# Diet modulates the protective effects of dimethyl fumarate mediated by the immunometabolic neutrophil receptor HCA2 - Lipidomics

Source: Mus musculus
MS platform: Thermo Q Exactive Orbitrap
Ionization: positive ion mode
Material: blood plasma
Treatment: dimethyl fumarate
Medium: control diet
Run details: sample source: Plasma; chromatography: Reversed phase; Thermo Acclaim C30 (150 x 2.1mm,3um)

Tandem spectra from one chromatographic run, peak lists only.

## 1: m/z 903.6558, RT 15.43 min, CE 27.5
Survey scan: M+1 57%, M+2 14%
652.6024:100
776.5958:52
86.0969:19
146.9821:16
91.9526:14
835.6662:12
157.8160:5
894.3026:5
828.4413:5
184.0749:4
339.9218:4
63.9678:4

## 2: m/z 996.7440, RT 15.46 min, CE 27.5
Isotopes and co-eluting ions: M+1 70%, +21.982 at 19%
91.9511:100
802.5688:77
85.1017:55
637.5543:52
986.4081:37
798.0511:34
297.3066:31
219.1760:31
689.2352:30
475.2117:29
246.1335:28
321.8030:26

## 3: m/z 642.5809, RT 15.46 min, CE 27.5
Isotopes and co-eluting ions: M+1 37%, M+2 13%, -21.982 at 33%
642.5815:100
91.9507:34
297.5546:9
217.7363:8
138.7219:7
225.0963:7
107.7233:7
154.4414:7
72.5774:7
52.8095:6

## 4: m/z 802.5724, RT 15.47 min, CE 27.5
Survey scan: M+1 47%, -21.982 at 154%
184.0740:100
802.5699:37
185.0772:18
91.9526:9
167.9804:8
185.9909:7
186.0792:6
759.5295:5
124.9382:4
476.6799:3
91.9476:3
89.9122:3
104.9615:2
73.8842:2

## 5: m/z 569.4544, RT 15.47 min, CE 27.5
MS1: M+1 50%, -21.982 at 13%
569.4563:100
91.9512:31
513.3926:26
552.5767:8
539.2055:8
244.1443:8
536.0435:8
355.2518:7
205.2235:7
169.8550:7
132.8921:7
140.9755:6
54.0286:5

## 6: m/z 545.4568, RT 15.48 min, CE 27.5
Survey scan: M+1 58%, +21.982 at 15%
545.4581:100
91.9504:34
387.3658:8
302.8967:7
93.1146:7
436.0548:7
377.3863:7
432.3723:6
167.8963:6

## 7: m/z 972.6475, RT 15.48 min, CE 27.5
653.6044:100
91.9508:82
777.5922:60
652.6027:25
86.0965:23
836.6634:20
146.9825:19
392.2975:18
967.3588:17
301.3703:15
148.8936:15
106.0762:14
89.0766:14
118.8906:12

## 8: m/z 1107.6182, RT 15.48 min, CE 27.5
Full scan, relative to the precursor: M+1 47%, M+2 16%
652.5980:100
776.5859:56
835.6603:55
91.9492:50
146.9824:18
873.6969:17
332.1335:17
89.0601:17
97.0550:17
177.7938:15

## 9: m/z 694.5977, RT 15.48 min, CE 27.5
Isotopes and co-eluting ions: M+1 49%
91.9494:100
263.9934:58
126.8280:58
167.0166:58
91.9546:54
316.1562:54
446.8961:51
269.2518:48
50.9051:38

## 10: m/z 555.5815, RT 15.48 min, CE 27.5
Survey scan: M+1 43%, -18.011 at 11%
537.5715:100
91.9538:62
246.8040:33
91.9489:32
254.0596:31
498.3785:30
378.0258:29
251.2596:29
169.7925:29
59.0422:23

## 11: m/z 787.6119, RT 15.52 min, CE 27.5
184.0740:100
86.0967:3

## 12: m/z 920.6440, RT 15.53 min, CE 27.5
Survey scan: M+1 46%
652.6013:100
91.9529:96
776.5919:60
86.0967:41
156.8877:22
146.9816:19

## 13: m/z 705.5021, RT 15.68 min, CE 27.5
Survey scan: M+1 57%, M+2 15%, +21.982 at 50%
91.9522:100
579.3605:59
327.0785:44
453.2184:38
705.4988:38
71.0859:32
76.8937:24
100.0295:23
161.0945:20
432.6798:20
168.8956:19
205.0977:18
77.9652:16
57.0430:14

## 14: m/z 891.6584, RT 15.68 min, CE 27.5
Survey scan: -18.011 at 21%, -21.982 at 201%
640.6030:100
764.5960:76
91.9524:65
146.9829:44
86.0968:23
193.1154:18
511.5809:15
184.0748:14
102.9231:13
171.2028:13

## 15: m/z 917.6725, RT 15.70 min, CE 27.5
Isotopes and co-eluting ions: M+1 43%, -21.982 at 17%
666.6165:100
790.6024:59
91.9530:51
86.0967:22
146.9823:21
892.3303:16
759.7286:15
501.2180:14
806.0665:14
652.5911:14
577.2482:14

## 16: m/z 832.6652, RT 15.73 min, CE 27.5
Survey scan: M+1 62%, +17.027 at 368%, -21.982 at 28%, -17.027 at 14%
832.6656:100
184.0735:34
91.9524:31
352.7282:7
454.3724:7
603.8424:7
780.6543:7
132.1224:7
251.2446:7

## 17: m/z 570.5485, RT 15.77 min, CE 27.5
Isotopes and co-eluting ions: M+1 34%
95.0861:100
91.9505:96
570.5494:80
71.0860:76
109.1021:67
81.0704:65
57.0705:56
85.1017:46
83.0861:44
272.2978:41
135.1181:38
69.0704:35
188.0372:33
67.0550:32

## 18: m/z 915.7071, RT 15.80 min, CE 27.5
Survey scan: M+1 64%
915.7118:100
635.4659:27
91.9485:21
91.9545:16
319.2259:15
637.4814:14
863.4691:13
571.4402:11
100.9678:11
320.3417:10
610.4245:10
251.9689:10
505.3512:10
68.9092:9

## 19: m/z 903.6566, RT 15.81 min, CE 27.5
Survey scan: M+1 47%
652.6012:100
184.0739:86
776.5941:59
91.9533:21
86.0967:18
146.9819:15
835.6680:12
610.6624:9
315.2354:8

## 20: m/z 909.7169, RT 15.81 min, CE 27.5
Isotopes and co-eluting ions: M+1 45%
909.7172:100
91.9542:28
91.9484:28
463.3620:19
629.4727:18
337.2376:18
106.8654:15
89.0763:13
252.7629:13

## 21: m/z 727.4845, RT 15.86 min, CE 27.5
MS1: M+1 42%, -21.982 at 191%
727.4805:100
91.9513:51
632.4461:16
151.9395:16
67.9912:14

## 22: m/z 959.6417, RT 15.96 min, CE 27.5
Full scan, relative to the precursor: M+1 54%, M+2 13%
640.6024:100
764.5943:79
86.0965:23
823.6685:23
91.9517:16
146.9823:14
84.9546:5
423.1928:4
349.0484:4
392.7579:4
156.0822:3
89.0601:3
144.0022:3
96.0284:3

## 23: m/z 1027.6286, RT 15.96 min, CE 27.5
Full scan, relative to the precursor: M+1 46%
764.5955:100
640.6035:86
823.6710:45
86.0967:20
91.9537:14
146.9825:12
950.6046:7
138.1299:6
856.8430:5
84.9546:5
85.9893:4

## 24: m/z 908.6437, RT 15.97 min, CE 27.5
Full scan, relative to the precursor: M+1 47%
640.6032:100
764.6008:97
91.9500:67
86.0970:33
146.9832:30
823.6663:25
758.7445:17
357.2280:15
779.4957:15
449.8365:14
204.9135:12

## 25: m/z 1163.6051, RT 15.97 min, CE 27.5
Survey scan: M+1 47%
764.5937:100
640.5997:79
823.6679:63
91.9536:39
86.0968:23
146.9826:13
554.0297:13
182.2048:13
641.6003:12
136.8680:11

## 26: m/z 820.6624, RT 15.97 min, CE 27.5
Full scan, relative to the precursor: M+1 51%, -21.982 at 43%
820.6677:100
91.9502:42
184.0748:18
259.0315:10
110.1061:9
194.9125:9
596.1021:9
97.0963:8
98.0028:8
72.0365:7

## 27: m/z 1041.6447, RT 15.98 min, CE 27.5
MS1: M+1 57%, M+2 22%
764.5930:100
640.6018:71
91.9529:51
823.6582:40
177.0512:16
241.1987:14
852.9758:14
151.8188:14

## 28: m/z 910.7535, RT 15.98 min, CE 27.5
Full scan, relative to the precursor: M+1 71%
91.9486:100
91.9547:64
861.0056:48
708.9622:44
391.1862:43
403.6555:42
527.2353:41

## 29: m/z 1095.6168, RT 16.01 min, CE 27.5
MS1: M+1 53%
640.6042:100
764.5936:84
823.6724:45
91.9523:31
86.0967:18
146.9821:17
309.2819:11
499.2928:9
325.7439:8
279.7499:7
88.8654:7
96.8788:7

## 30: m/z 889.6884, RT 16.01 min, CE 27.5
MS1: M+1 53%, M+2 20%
889.6888:100
609.4487:53
91.9495:48
291.1949:27
706.5654:18
316.1867:16
273.1843:14
454.7917:14
552.7205:14
623.3439:14
161.0578:13
89.8820:12

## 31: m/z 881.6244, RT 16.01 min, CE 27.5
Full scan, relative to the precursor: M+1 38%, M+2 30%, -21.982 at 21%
640.6024:100
764.5972:78
91.9516:27
823.6612:22
86.0968:21
146.9830:14
184.0752:11
185.0781:8
126.0049:8
85.0487:8

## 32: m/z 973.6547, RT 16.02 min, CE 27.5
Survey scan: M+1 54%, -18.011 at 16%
640.5996:100
764.5908:78
91.9522:67
823.6537:20
86.0968:19
602.9531:16
858.4606:15
127.8465:15
69.8867:14
634.9748:14

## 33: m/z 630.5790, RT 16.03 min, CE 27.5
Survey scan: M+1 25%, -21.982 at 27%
630.5849:100
91.9499:48
262.2534:29
125.9345:17
267.1648:17
180.0232:15

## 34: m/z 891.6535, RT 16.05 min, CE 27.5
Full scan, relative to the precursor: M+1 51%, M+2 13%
640.6025:100
764.5951:66
86.0967:25
146.9822:17
823.6676:17
84.9550:4
91.9541:3

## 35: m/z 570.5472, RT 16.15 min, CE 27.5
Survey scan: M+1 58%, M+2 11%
95.0862:100
570.5489:94
57.0705:91
91.9501:90
71.0860:68
121.1022:59
97.1017:44
69.0702:43
192.1849:41
67.0546:38
85.1018:38
89.0608:33
91.0970:32
51.9109:31

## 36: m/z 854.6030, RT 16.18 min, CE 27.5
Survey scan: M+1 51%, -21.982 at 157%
854.5983:100
184.0741:85
167.9802:30
91.9542:27
185.9907:20
91.9483:20
779.6187:17
221.2305:13
716.6096:12
377.2394:11
217.7890:11

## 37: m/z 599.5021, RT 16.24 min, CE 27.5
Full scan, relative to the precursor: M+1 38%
599.5045:100
91.9529:47
95.0857:16
397.2161:15
123.1458:14
91.9477:13
105.8605:12

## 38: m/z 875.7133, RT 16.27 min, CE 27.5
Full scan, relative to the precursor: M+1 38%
184.0740:100
875.7018:85
95.0859:83
259.2075:73
91.9491:66
91.9550:53
81.0703:50
147.1174:49
67.0547:48
595.4788:37
161.1323:36
173.1330:34
93.0702:33
121.0136:32

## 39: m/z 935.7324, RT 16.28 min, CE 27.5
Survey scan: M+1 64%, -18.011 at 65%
935.7338:100
335.2206:38
91.9505:24
653.4799:20
655.4918:16
66.0075:5

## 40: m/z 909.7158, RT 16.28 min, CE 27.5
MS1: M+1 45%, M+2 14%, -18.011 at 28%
909.7155:100
335.2188:40
91.9518:19
629.4731:19
653.4728:17
466.8233:8
111.9681:8
223.2123:7
292.0742:7
108.0934:7
96.9708:7
253.7139:7
89.0600:6
105.9338:6

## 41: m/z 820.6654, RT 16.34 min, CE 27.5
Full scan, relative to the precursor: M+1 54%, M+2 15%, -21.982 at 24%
820.6663:100
184.0741:4
91.9533:2
91.9478:1
242.7290:1
279.3498:1
240.1732:1
379.8871:1

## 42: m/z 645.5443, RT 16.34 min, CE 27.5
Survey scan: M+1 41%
645.5445:100
91.9483:9
91.9544:9
71.0858:8
57.0704:7
85.1015:7
391.2102:5
452.9688:4
263.3298:4
380.0292:4
57.0339:4
111.9871:4
108.1315:4

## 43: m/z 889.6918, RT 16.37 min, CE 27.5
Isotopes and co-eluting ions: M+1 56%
889.6969:100
91.9518:49
633.4442:37
157.0383:26
701.7795:23
605.1363:22
158.0521:22
128.9800:20

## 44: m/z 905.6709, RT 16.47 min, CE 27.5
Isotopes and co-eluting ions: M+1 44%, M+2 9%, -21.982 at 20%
654.6180:100
184.0738:56
778.6104:55
91.9500:41
86.0967:26
837.6696:19
146.9818:13
475.0893:11
329.2468:11
300.1200:11

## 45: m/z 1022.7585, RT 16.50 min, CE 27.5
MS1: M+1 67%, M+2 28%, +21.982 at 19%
385.2757:100
91.9501:65
420.3256:37
219.1753:30
636.3757:23
326.8915:18
677.2871:17
569.2927:16

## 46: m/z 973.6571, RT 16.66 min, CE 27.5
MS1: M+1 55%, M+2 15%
654.6180:100
778.6117:63
86.0967:19
146.9820:18
837.6786:17
91.9494:12
614.6308:6
365.9743:5
732.1400:5
824.0574:5

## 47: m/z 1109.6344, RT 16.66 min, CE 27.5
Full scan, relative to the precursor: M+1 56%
654.6173:100
778.6115:89
837.6788:29
91.9535:25
86.0965:13
326.7809:9
654.5139:9
559.7675:8
380.7054:8
146.9818:7
356.0298:7
116.9596:7

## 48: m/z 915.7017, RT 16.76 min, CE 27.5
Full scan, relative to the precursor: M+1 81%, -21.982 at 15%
915.7058:100
91.9518:56
635.4644:43
319.2259:27
317.2098:23
637.4793:19
572.3211:14
380.9214:13
91.9466:12
197.9115:10
64.0727:10

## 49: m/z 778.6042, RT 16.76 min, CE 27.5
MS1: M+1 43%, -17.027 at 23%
654.6182:100
91.9532:38
146.9822:27
184.0746:20
778.5989:18
679.0506:12
247.1595:10
105.0690:9
392.7334:9
530.7791:9

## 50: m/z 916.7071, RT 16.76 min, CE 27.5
916.7086:100
91.9490:50
91.9552:32
184.0741:31
319.2260:24
636.4602:21
691.1445:20
688.1001:19
561.5822:19
547.1104:18
241.8677:15
104.8554:14

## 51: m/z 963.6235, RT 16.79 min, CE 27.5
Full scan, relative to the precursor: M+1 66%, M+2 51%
778.6115:100
654.6218:88
91.9532:65
86.0967:27
779.6082:20
184.0747:17
146.9820:17
137.0329:17
112.8422:15
109.8813:14

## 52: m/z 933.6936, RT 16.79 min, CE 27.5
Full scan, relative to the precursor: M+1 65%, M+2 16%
91.9496:100
91.9559:36
933.6885:36
572.6583:26
836.1328:25
588.6868:24
173.1806:24
190.0630:22
118.0409:20
95.1214:17

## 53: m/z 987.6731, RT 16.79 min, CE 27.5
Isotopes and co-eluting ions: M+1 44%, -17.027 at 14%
654.6174:100
778.6108:55
91.9512:50
86.0965:25
146.9819:23
837.6807:17
750.9673:12

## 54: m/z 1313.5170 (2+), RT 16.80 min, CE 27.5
778.6114:100
837.6813:90
654.6208:76
779.6185:30
655.6196:23
838.6909:20
446.3486:11
338.7744:10

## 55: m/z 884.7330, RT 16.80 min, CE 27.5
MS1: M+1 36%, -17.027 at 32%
91.9500:100
688.7881:26
599.5029:25
326.9785:24
445.9023:24
869.3721:24

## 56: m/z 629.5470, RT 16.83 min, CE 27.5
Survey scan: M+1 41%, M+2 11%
629.5500:100
91.9509:19
413.7945:5
87.0805:5
409.2674:5
91.9561:5
118.1393:4

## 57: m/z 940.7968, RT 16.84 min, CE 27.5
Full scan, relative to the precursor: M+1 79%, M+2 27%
91.9521:100
597.4932:41
248.9961:26
216.8881:25
613.4528:25
559.9795:25
652.5757:25
269.0378:24
357.1273:24
333.7814:24
120.1185:22
261.8756:22

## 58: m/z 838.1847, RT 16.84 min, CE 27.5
654.6181:100
86.0967:38
655.6224:35
146.9822:34
778.6118:32
779.6176:12
91.9533:7
614.6218:2

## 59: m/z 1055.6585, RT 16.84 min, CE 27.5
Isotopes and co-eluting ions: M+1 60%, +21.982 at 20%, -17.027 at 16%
778.6134:100
654.6167:83
837.6831:47
91.9488:39
86.0965:28
91.9550:27
619.9886:19
438.8602:18
291.3365:15
577.9080:14
146.9821:14
364.1961:13
145.8930:13

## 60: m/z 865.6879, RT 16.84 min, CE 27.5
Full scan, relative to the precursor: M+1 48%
91.9528:100
865.6868:97
609.4563:34
525.8524:27
371.3656:24
373.6584:24
302.3215:23
77.9274:21
99.9835:21
60.0102:18

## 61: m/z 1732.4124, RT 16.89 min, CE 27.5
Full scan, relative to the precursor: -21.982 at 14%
778.6131:100
654.6183:95
779.6159:49
655.6198:42
837.6908:39
1024.2960:29
716.1702:22
410.4938:17
387.1848:16
223.1504:16
223.1288:13
188.7411:13
173.1947:13
231.1247:13

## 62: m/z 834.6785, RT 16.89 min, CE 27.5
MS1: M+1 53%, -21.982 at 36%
834.6827:100
184.0746:1
91.9542:1
91.9483:1

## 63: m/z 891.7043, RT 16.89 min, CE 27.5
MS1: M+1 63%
891.7093:100
613.4836:17
319.2244:12
91.9540:10
184.0739:9
611.4639:7
91.9481:6
99.0784:6
95.0857:6
573.4885:6
635.4656:6
795.2837:5
609.4505:5
498.2891:5

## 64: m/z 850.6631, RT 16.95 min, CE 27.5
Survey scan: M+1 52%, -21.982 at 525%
791.5878:100
91.9496:96
146.9829:69
184.0742:66
86.0969:63
850.6564:62
779.6798:40
519.6210:39
451.3192:38
71.0856:37
85.1012:36
91.9549:31

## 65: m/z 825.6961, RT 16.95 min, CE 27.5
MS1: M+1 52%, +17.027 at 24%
91.9496:100
184.0735:44
569.4568:44
204.1131:37
191.1726:33
160.9276:30
161.1189:29
103.0054:27

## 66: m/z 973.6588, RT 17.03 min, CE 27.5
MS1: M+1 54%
654.6185:100
778.6150:86
91.9485:34
86.0968:32
91.9544:31
146.9823:21
629.1996:17
565.8079:15
346.7693:14
180.2038:13
73.0963:13

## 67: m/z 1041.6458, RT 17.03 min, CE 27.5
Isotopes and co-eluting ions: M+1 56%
654.6203:100
778.6163:93
91.9482:35
837.6832:30
86.0966:23
764.4402:18
313.8398:18
208.8428:18
798.3961:18
515.8400:17
309.2809:17
199.2281:15

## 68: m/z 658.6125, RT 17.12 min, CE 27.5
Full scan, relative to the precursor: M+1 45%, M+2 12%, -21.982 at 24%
658.6132:100
91.9533:21
421.3823:7
108.9995:6
517.9904:6
561.7163:6
217.0707:6
193.0820:6
159.1521:6
68.8834:5

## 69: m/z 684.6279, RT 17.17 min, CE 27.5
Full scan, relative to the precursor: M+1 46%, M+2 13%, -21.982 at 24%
684.6275:100
91.9527:19
461.9335:6
206.9767:6

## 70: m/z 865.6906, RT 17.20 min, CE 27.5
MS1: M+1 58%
865.6937:100
91.9542:28
91.9483:24
609.4496:20
585.4478:17
392.7355:13
575.5105:13
679.8501:12
253.8324:11
222.8103:10
129.9370:10
388.7564:10

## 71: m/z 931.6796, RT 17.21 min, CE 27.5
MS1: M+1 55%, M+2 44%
91.9516:100
484.9091:27
310.1472:21
91.0278:19
285.9732:19
83.8682:19

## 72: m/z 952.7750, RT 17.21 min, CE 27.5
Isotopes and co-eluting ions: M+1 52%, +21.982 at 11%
91.9505:100
738.2840:24
110.4399:21
78.6659:20
104.3906:20
78.3307:20
118.2486:19
78.8955:19

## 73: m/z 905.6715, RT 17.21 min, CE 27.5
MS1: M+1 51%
654.6200:100
778.6066:56
91.9506:45
146.9820:18
639.9111:13
461.0938:12
607.9443:12
554.5101:12
264.1979:11
86.0967:11
99.8589:11
462.8018:10
75.0091:9

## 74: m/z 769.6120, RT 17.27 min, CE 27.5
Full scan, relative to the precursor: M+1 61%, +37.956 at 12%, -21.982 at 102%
769.6138:100
91.9532:27
445.1277:8
387.8214:7
266.1035:7
99.0585:7
154.8098:6

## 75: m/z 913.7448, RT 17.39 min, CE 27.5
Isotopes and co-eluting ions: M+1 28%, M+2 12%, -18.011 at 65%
913.7503:100
657.5077:20
91.9496:19
339.2514:16
337.2354:15
81.0703:14
615.4978:11
633.5084:10
616.4985:10
182.8950:8
766.4948:8
337.2730:7
163.1501:7
99.9633:7

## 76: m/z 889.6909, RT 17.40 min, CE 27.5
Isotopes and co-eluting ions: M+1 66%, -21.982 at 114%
889.6958:100
91.9533:41
317.2083:23
633.4459:23
611.4702:14
600.5253:13
707.8940:12
81.0704:11
717.7601:11
441.9578:11
294.2551:10
573.4907:10
111.0030:9
175.9547:9

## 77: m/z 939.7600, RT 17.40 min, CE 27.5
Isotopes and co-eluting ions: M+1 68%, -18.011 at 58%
939.7629:100
657.5068:20
91.9488:13
91.9543:12
339.2501:10
894.7318:8
337.2365:8
273.8566:8
531.0426:8
404.6722:7
353.0832:7
214.9745:7
365.0656:7
118.0382:6

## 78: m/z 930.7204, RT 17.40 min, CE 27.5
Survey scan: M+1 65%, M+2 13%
91.9543:100
184.0752:77
91.9483:69
226.9520:54
423.3557:47
531.4064:43
204.8795:43
67.0544:43
135.1177:42
209.8773:38

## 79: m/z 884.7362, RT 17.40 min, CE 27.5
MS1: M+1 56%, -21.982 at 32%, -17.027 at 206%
184.0746:100
91.9497:84
458.9313:71
147.1736:68
421.6836:66
169.0510:63
95.0861:60
109.1171:58

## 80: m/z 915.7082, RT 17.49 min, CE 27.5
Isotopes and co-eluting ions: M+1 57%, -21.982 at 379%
915.7100:100
91.9529:30
635.4647:26
317.2110:18
633.4500:17
315.1951:13
764.1770:11
95.0855:11
135.0822:10
507.9055:10
518.8271:9

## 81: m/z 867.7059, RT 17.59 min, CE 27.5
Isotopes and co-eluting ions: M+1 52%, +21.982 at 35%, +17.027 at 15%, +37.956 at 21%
867.7007:100
91.9487:70
184.0744:63
91.9548:53
248.1269:26
693.8544:24

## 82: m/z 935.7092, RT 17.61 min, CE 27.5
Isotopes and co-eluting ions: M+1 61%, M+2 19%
91.9502:100
935.7187:50
305.2605:45
446.9024:45
578.7539:39
304.9914:37

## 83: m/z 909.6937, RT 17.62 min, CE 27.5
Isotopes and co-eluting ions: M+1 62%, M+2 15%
184.0742:100
91.9526:63
260.1451:40
346.4095:31
900.4337:29
715.6264:29
119.1245:25
111.8928:25

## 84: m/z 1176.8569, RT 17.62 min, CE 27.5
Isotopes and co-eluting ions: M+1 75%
184.0739:100
91.9515:24
86.0969:9
1142.7490:6
472.6932:5
89.0600:5
251.9904:4

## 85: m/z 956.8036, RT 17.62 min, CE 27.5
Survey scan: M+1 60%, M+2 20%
91.9541:100
91.9480:69
377.3214:40
870.6161:36

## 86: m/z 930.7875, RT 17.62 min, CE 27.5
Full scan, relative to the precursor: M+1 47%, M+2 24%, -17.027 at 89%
91.9535:100
538.4053:30
85.9224:29
620.1703:29
540.8485:26
77.0282:26
75.9138:25
119.9576:23

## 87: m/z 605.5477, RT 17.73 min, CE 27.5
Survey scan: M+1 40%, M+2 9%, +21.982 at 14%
605.5477:100
91.9501:20
320.9372:5
122.8969:4

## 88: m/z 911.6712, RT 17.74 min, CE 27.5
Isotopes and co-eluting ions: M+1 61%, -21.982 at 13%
289.1774:100
911.6774:71
91.9506:51
607.4340:28
779.7134:18
167.8675:17
116.0921:16
796.8329:16
111.0720:14
111.9252:13

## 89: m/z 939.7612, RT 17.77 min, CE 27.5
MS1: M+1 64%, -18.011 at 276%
939.7693:100
184.0739:34
337.2359:29
91.9490:14
659.5190:12
282.2776:10
312.7859:10
509.1802:9
403.8614:8
90.9088:8
215.9981:8
344.8478:7
264.1982:7
132.0458:7

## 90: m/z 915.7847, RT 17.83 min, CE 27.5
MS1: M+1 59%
91.9509:100
493.5502:34
897.7888:32
81.0701:30
250.1154:26
79.0592:25
358.8557:25
217.9478:24
79.8683:23
65.9789:22

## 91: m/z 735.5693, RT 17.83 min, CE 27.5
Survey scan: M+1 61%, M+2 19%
367.2254:100
735.5694:63
91.9527:39
349.2144:24
91.9477:12
184.0745:12
168.9621:11
326.9624:11
154.9102:11
61.8903:10
66.0149:9
